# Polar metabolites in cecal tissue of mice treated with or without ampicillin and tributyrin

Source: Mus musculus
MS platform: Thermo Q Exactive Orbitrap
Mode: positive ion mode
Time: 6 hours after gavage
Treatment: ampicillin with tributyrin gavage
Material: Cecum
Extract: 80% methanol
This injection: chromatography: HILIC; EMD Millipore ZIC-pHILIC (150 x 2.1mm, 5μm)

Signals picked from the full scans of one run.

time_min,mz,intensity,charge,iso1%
10.54,102.055,1.1e6,1,5
10.57,205.097,2.1e7,1,12
10.57,188.071,7.5e6,1,12
10.57,166.072,1.2e6,1,6
10.57,138.049,1.2e6,-,-
10.57,109.063,9.2e5,-,-
10.63,212.095,1.8e7,1,7
10.66,148.133,1.1e6,-,-
10.70,198.124,6.4e6,1,9
10.70,250.051,3.6e6,-,-
10.70,234.077,2.3e6,1,7
10.70,115.123,1.4e6,1,6
10.79,130.086,1.4e7,1,7
10.82,74.096,4.6e6,1,5
10.82,148.097,2.2e6,1,6
10.86,86.060,1.2e6,-,-
10.92,160.097,2.4e6,1,8
10.95,114.066,1.4e6,-,-
10.95,87.092,1.3e6,-,-
10.95,59.061,1.2e6,-,-
10.98,118.086,6.3e7,1,5
10.98,72.081,1.1e7,1,3
10.98,100.112,3.8e6,1,7
10.98,124.100,2.5e6,-,-
10.98,101.107,7.7e5,-,-
11.02,116.070,2.9e8,1,5
11.02,122.084,1.8e7,-,-
11.02,70.065,9.8e6,1,5
11.02,143.118,1.4e6,-,-
11.02,117.067,1.2e6,-,-
11.02,157.097,8.9e5,-,-
11.05,72.977,3.3e6,-,-
11.08,59.073,1.1e6,-,-
11.11,104.107,1.7e9,1,0
11.11,105.110,9.2e7,1,2
11.11,58.065,4.8e6,-,-
11.11,207.207,2.6e6,-,-
11.14,104.072,1.3e6,-,-
11.21,265.112,1.8e6,-,-
11.24,203.139,1.4e6,-,-
11.27,60.081,3.5e7,1,4
11.27,86.096,1.9e6,-,-
11.30,322.055,1.5e6,-,-
11.30,126.102,1.1e6,-,-
11.30,87.092,8.0e5,-,-
11.30,306.081,7.8e5,-,-
11.33,284.099,1.4e6,1,12
11.37,107.052,8.2e5,-,-
11.40,170.092,1.3e7,1,7
11.40,212.095,1.2e7,1,7
11.40,171.113,2.4e6,1,9
11.40,164.092,1.1e6,-,-
11.43,90.091,1.1e7,1,5
11.43,267.134,1.6e6,1,14
11.43,143.081,1.6e6,1,7
11.43,219.097,1.4e6,1,10
11.43,198.087,1.1e6,1,9
11.46,146.081,4.4e6,1,7
11.46,148.097,1.3e6,1,7
11.49,187.108,1.9e6,-,-
11.53,130.050,8.2e5,-,-
11.56,106.086,1.5e7,1,4
11.56,88.076,2.2e6,-,-
11.59,162.112,1.9e8,1,8
11.59,160.133,5.1e7,1,8
11.59,137.071,2.5e6,1,7
11.62,58.065,1.3e6,-,-
11.62,120.102,8.7e5,-,-
11.65,59.061,2.8e7,1,2
11.72,146.118,1.7e7,1,8
11.72,132.102,1.1e6,-,-
11.75,189.123,1.5e6,1,10
11.75,151.035,1.4e6,1,5
11.75,280.139,1.1e6,1,13
11.78,122.081,2.9e7,1,0
11.78,123.084,1.3e6,-,-
11.82,190.107,2.8e6,1,10
11.85,189.087,1.0e6,-,-
11.94,167.048,9.9e5,1,6
12.01,224.113,2.7e6,1,9
12.07,118.086,5.1e7,1,5
12.07,100.076,3.5e6,1,4
12.07,86.060,1.5e6,1,4
12.07,87.044,1.4e6,1,4
12.07,134.081,1.1e6,-,-
12.11,182.081,2.0e7,1,9
12.11,104.070,1.6e7,1,5
12.11,205.068,5.7e6,1,6
12.11,165.055,2.0e6,1,11
12.11,192.108,1.9e6,-,-
12.11,136.076,1.3e6,-,-
12.17,256.081,1.3e6,1,12
12.17,277.089,1.1e6,1,10
12.17,164.128,1.0e6,1,8
12.17,103.086,8.5e5,1,3
12.20,137.071,5.9e7,1,7
12.20,293.063,1.5e6,1,10
12.20,130.097,1.4e6,1,4
12.23,120.102,1.7e6,1,6
12.30,76.076,8.7e5,-,-
